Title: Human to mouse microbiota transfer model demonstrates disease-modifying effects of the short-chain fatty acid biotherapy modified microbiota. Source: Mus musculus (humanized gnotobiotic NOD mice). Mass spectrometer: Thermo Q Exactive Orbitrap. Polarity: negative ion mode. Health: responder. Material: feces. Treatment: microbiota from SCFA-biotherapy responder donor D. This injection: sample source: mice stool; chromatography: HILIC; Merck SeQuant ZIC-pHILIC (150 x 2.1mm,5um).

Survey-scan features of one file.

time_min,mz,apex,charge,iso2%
12.82,398.0747,3.1e6,1,-
12.83,221.0667,6.7e6,1,-
12.85,135.0299,1.1e7,1,-
12.87,258.1822,4.3e6,1,-
12.88,167.0132,3.9e6,-,-
12.94,262.0932,5.9e6,-,-
12.94,217.0465,3.5e6,1,-
12.99,326.0994,3.6e6,1,-
13.03,167.0210,3.1e6,1,-
13.03,321.0492,3.0e6,1,-
13.05,180.0666,4.9e7,1,1
13.05,242.0411,3.5e6,1,-
13.06,202.0486,1.0e7,1,-
13.09,245.1142,3.4e6,1,-
13.21,389.0765,6.3e6,-,-
13.37,313.1405,2.9e6,1,-
13.38,165.0404,9.0e6,1,-
13.46,308.0989,4.3e6,-,-
13.47,364.0492,2.9e6,1,61
13.58,284.1252,3.1e6,-,-
13.70,138.0196,7.7e6,1,-
13.72,188.0441,9.0e6,-,-
13.73,122.0723,3.1e7,1,-
13.73,166.0621,2.1e7,1,-
13.84,262.0567,1.5e7,1,2
13.89,270.1095,4.0e6,1,2
13.90,305.1354,5.6e6,1,-
13.92,154.0622,1.3e7,-,-
13.96,230.0128,5.2e6,1,5
14.08,254.0670,6.8e6,1,2
14.14,203.0673,3.8e6,-,-
14.24,289.1405,6.0e6,1,2
14.39,197.8079,9.3e6,-,-
14.39,195.8109,7.2e6,-,-
14.39,199.8049,4.6e6,-,-
14.39,98.9668,4.1e6,-,-
14.40,96.9697,1.0e7,-,-
14.43,188.0563,4.6e7,1,1
14.43,195.0509,1.2e7,-,-
14.45,257.0666,4.0e6,1,-
14.46,130.0509,3.0e6,1,-
14.48,305.1353,3.5e6,1,-
14.49,118.0509,9.1e6,-,-
14.51,227.1149,3.0e6,1,-
14.52,154.0621,2.1e7,1,1
14.54,215.0327,5.1e7,1,33
14.69,193.0352,1.0e7,1,2
14.72,187.1086,3.1e6,1,-
14.81,88.0403,7.3e6,1,-
14.84,267.0114,9.7e6,1,9
14.86,146.0458,2.4e8,1,1
14.86,168.0277,9.8e6,1,-
14.86,102.0559,3.5e6,1,-
14.88,128.0352,1.4e7,1,-
14.88,326.1095,3.3e6,1,-
14.88,315.0812,3.3e6,1,10
15.00,217.0828,3.9e6,1,-
15.00,303.0719,3.3e6,1,-
15.01,174.0407,1.6e7,1,-
15.01,177.0403,8.0e6,-,-
15.01,359.0619,3.1e6,-,-
15.03,240.0513,4.2e7,1,-
15.03,186.0407,1.1e7,1,2
15.03,262.0567,1.1e7,1,-
15.03,327.0932,6.9e6,1,4
15.04,145.0618,3.0e7,-,-
15.04,341.1088,6.3e6,1,-
15.07,89.0243,4.7e6,1,-
15.07,119.0349,3.3e6,-,-
15.09,179.0560,1.5e7,1,2
15.09,217.0364,3.6e6,-,-
15.10,101.0243,3.5e6,-,-
15.10,359.1196,3.0e6,1,-
15.12,226.0358,6.1e6,1,-
15.12,161.0455,4.8e6,-,-
15.12,113.0243,4.4e6,1,-
15.18,318.1305,3.4e6,1,-
15.23,132.0302,5.7e7,1,1
15.23,137.0406,3.3e6,-,-
15.24,154.0121,3.0e6,1,-
15.29,305.1354,3.5e6,-,-
15.36,116.0716,1.6e7,1,1
15.36,264.0724,5.4e6,1,6
15.42,147.0298,1.1e7,1,2
15.42,405.0707,3.0e6,-,-
15.47,124.0073,7.8e7,1,5
15.47,214.0485,3.5e6,-,-
15.53,319.1144,4.4e6,1,-
15.61,557.1886,3.4e6,1,17
15.62,182.0128,5.3e6,1,5
15.67,117.0192,1.6e8,1,1
15.67,211.0247,5.8e6,-,-
15.76,468.1508,4.1e6,1,44
15.77,432.1742,3.9e6,-,-
15.85,174.0883,1.6e7,1,1
15.87,131.0825,6.5e6,1,-
15.93,357.1039,4.6e6,1,5
15.94,104.0353,8.7e6,1,-
16.05,216.1353,3.5e6,1,-
16.27,145.0142,7.8e6,1,-
16.33,239.0162,1.3e8,1,8
16.33,260.9984,4.3e6,1,9
16.33,120.0122,3.8e6,-,-
16.34,276.9723,1.8e7,1,16
16.43,103.0036,6.6e6,1,-
16.66,116.9595,2.2e7,-,-
16.68,133.0142,2.8e7,1,1
16.69,236.8611,4.6e6,-,-
16.71,160.9493,1.7e7,-,-
16.71,198.9052,3.9e6,-,-
16.72,115.0036,6.6e6,-,-
16.77,139.9755,6.2e6,1,7
16.77,95.9856,3.5e6,1,-
16.85,217.1193,6.1e6,1,1
17.11,317.1466,5.0e6,1,2
17.47,307.1511,3.6e6,-,-
17.68,203.1037,1.7e7,1,1
17.84,241.0119,9.6e6,1,-
18.13,231.9412,6.4e6,1,13
18.15,199.9692,3.1e7,1,9
18.38,335.1572,3.7e6,1,3
18.70,191.0197,8.6e6,1,2
18.76,96.9600,2.0e7,1,5
18.76,118.9420,2.8e6,-,-
18.78,194.9274,9.8e6,-,-
18.98,94.9805,3.8e6,-,-
18.99,138.9706,1.8e7,1,5
21.07,327.2037,3.2e6,1,2
21.58,317.1466,4.3e6,1,-
22.18,90.9713,3.5e6,-,-
22.20,145.0981,2.2e7,1,-
23.43,173.1042,3.5e7,1,-
23.48,131.0825,3.3e6,1,-
26.56,90.9713,3.8e6,-,-
27.17,256.9192,2.9e6,-,-
27.18,94.9805,2.9e7,1,4
27.37,166.0542,6.5e6,1,-
27.54,225.1607,9.8e6,1,-
27.54,513.3287,9.4e6,-,-
27.55,451.3284,1.5e7,1,5
27.55,283.2641,7.9e6,1,-
27.55,256.2362,4.2e6,1,-
27.55,487.3053,3.2e6,1,35
27.63,677.4959,5.8e6,-,-
27.65,255.2328,2.2e7,-,-
27.65,227.2015,1.1e7,1,-
27.65,739.4971,7.0e6,1,-
28.21,514.3250,1.1e7,1,-
